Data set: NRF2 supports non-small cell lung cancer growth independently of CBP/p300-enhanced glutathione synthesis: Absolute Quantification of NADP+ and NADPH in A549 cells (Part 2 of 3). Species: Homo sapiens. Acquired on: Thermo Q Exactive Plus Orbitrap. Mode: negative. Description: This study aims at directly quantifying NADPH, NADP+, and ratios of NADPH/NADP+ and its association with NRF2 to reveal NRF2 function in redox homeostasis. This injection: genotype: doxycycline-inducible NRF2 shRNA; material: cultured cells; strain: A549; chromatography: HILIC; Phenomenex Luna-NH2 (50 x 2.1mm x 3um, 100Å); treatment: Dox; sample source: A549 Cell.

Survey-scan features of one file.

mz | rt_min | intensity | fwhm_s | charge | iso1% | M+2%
410.062 | 2.08 | 7.7e4 | 16 | - | - | -
172.082 | 2.08 | 2.3e5 | 2 | - | - | -
387.118 | 2.09 | 8.3e4 | 3 | - | - | -
189.008 | 2.09 | 7.3e4 | 27 | - | - | -
155.002 | 2.09 | 2.8e5 | 12 | - | - | -
203.030 | 2.09 | 7.4e4 | 18 | - | - | -
203.023 | 2.10 | 4.4e5 | 31 | - | - | -
271.086 | 2.10 | 4.0e5 | 74 | - | - | -
285.101 | 2.10 | 2.8e5 | 69 | - | - | -
433.297 | 2.10 | 2.1e5 | 7 | - | - | -
207.070 | 2.10 | 2.1e5 | 81 | - | - | -
449.292 | 2.10 | 8.2e4 | 7 | - | - | -
419.282 | 2.10 | 1.4e5 | 6 | - | - | -
94.981 | 2.11 | 1.4e6 | 5 | - | - | -
400.069 | 2.11 | 5.0e5 | 5 | 1 | 12 | -
76.970 | 2.11 | 4.8e5 | 4 | - | - | -
422.051 | 2.11 | 2.8e5 | 3 | 1 | 17 | -
235.182 | 2.11 | 2.0e5 | 87 | - | - | -
310.068 | 2.11 | 1.7e5 | 4 | - | - | -
176.043 | 2.11 | 1.2e5 | 57 | - | - | -
178.973 | 2.11 | 1.1e5 | 4 | - | - | -
425.147 | 2.11 | 1.0e5 | 3 | - | - | -
61.021 | 2.11 | 9.6e4 | 4 | - | - | -
95.981 | 2.11 | 8.2e4 | 13 | - | - | -
96.970 | 2.11 | 6.6e4 | 5 | - | - | -
348.015 | 2.11 | 6.3e4 | 3 | - | - | -
489.144 | 2.11 | 6.1e4 | 4 | - | - | -
324.083 | 2.12 | 7.4e5 | 5 | 1 | 12 | -
511.329 | 2.12 | 3.7e5 | 35 | 1 | 25 | -
122.986 | 2.12 | 3.0e5 | 4 | - | - | -
288.066 | 2.12 | 1.6e5 | 16 | - | - | -
406.086 | 2.12 | 1.5e5 | 4 | - | - | -
498.038 | 2.12 | 1.3e5 | 4 | - | - | -
523.329 | 2.12 | 1.0e5 | 13 | 1 | 33 | -
280.974 | 2.12 | 1.0e5 | 4 | - | - | -
386.054 | 2.12 | 8.3e4 | 3 | - | - | -
468.287 | 2.12 | 7.2e4 | 9 | - | - | -
340.057 | 2.12 | 7.0e4 | 6 | - | - | -
202.027 | 2.12 | 3.5e5 | 31 | - | - | -
225.065 | 2.12 | 1.9e5 | 4 | - | - | -
